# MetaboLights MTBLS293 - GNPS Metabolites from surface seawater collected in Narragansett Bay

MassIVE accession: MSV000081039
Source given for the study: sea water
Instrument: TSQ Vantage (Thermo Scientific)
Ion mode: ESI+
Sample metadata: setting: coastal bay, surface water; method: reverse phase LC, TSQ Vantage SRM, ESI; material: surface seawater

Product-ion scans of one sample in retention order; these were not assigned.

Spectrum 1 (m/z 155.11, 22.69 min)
- large [40-100%]: 112.9636 98.9168 66.9150 108.9629
- medium [10-40%]: 94.9145 82.9294 136.9843 110.9545 80.8903
- small [0-10%]: 97.0430 92.8755 72.8959 127.0020 118.9965 113.8821 124.9905 78.9796 90.8892 107.0101 84.9287 133.9974 145.8958 58.9300

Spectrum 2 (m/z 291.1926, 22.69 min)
- large [40-100%]: 219.2028
- medium [10-40%]: 274.2430 278.0525
- small [0-10%]: 232.1117 249.1928 282.8312 274.9865 264.0670 176.0888 208.1549 144.9895 250.1473 245.9083 238.2756 227.1389 123.0720 260.0125 251.0423 220.0739 151.0003 162.1154 240.9956 256.3142 155.9786 135.0071 276.2420 223.0352 131.9167

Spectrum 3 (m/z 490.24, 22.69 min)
- large [40-100%]: 472.4221 339.0308 408.2433
- medium [10-40%]: 322.2342 430.0796 410.1547 413.2879 429.3376 392.0490 453.2048 473.5137 387.3446 404.0536 444.2103 317.0072 371.0611 444.8340 361.7535 454.0766 413.9581 417.3125 407.0657 462.4812 384.4234 311.1941 238.9583 405.9579 385.3294

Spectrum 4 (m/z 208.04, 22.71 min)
- large [40-100%]: 189.9536 186.9981
- medium [10-40%]: 152.0936 191.1723 193.2461 187.8090 180.0718 146.9892 195.9905 184.9115 164.9482 172.0328 189.1524 166.1385 149.0793 163.0360
- small [0-10%]: 136.0849 134.1106 121.0816 109.9647 109.0318 192.1209 161.1348 142.1667

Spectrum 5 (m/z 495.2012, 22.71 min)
- large [40-100%]: 397.3241 477.0160 453.3740 437.0404
- medium [10-40%]: 459.0352 367.3109 457.2677 486.7903 355.3031 439.0812 456.7302 435.0997
- small [0-10%]: 411.2833 345.0339 471.6978 307.1990 415.0272 441.1260 449.0374 299.2374 329.2028 371.2762 319.3600 351.1169 160.9429 377.0000

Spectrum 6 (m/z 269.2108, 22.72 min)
- large [40-100%]: 253.0273 225.8289
- medium [10-40%]: 157.0329 156.0491
- small [0-10%]: 154.9654 250.9131 166.0150 225.2054 235.1138 254.0807 135.0681 108.9690 221.1329 230.1670 95.0286 211.0273 201.1527 161.0354 261.8959

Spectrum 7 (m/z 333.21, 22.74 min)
- large [40-100%]: 315.1790
- medium [10-40%]: 297.2714 287.1443
- small [0-10%]: 301.0590 279.2753 273.1149 261.1760 203.1571 290.9261 185.0961 255.2415 156.8440 269.2879 175.1200 241.2276 283.2381 195.0247 226.9684 188.8935 254.1135 225.0213 210.9823 245.1262 180.9808 317.8952 201.0449 215.0057 129.0511

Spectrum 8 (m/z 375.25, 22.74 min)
- large [40-100%]: 357.1224
- medium [10-40%]: 339.1803 343.0948 325.1332 333.8371 213.0856
- small [0-10%]: 315.3216 283.0926 307.0888 215.1706 301.2975 219.1133 286.9970 261.0653 249.2191 223.1454 345.3086 303.2504 259.0217 256.9168 264.9330 185.2289 291.0293 329.1349 295.3043 308.3389 268.2210 356.1972

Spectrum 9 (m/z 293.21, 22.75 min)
- large [40-100%]: 275.1764
- medium [10-40%]: 219.1796 257.2771
- small [0-10%]: 243.0711 237.1104 265.1555 149.1033 201.0549 250.8574 265.9924 279.0759 197.0331 203.1706 163.0736 189.0683 159.1192 273.2736 133.1645 145.1462 154.9664 161.0536 276.2877 139.1809 215.0632 147.0117 261.0358 264.2268 140.9847

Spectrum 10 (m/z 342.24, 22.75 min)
- large [40-100%]: 324.2497
- medium [10-40%]: 325.3098 301.2408 283.0760 282.2233 174.0164
- small [0-10%]: 162.1585 161.1563 197.1726 296.0092 164.1079 272.1787 134.0792 173.1317 128.8710 217.0993 326.1276 218.2348 187.2011 214.1552 157.1807 297.2078 155.1936 254.0997 202.2521 298.9311 195.2286 219.1347

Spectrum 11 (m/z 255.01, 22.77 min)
- large [40-100%]: 237.0827
- medium [10-40%]: 219.1240 234.0883 209.0899
- small [0-10%]: 197.0959 213.1843 205.1533 130.0322 236.1876 199.0807 212.0738 148.9253 185.2231 121.1012 134.8405 195.1583 207.0730 174.1041 191.9404 131.0469 210.1583 213.8965 171.0366 184.1854 227.2692 181.0982 144.9045 169.1388

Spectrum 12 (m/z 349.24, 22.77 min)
- large [40-100%]: 331.3247 257.0445 317.2022
- medium [10-40%]: 313.1833 239.1518 173.0192 261.1386 229.0923 299.3215 330.8000
- small [0-10%]: 237.0830 275.2621 289.1135 171.0415 183.2051 243.1366 149.1116 303.1940 205.1238 163.1365 131.0361 211.0894 247.2890 321.2342 169.1252 189.0992 263.0588 145.0296
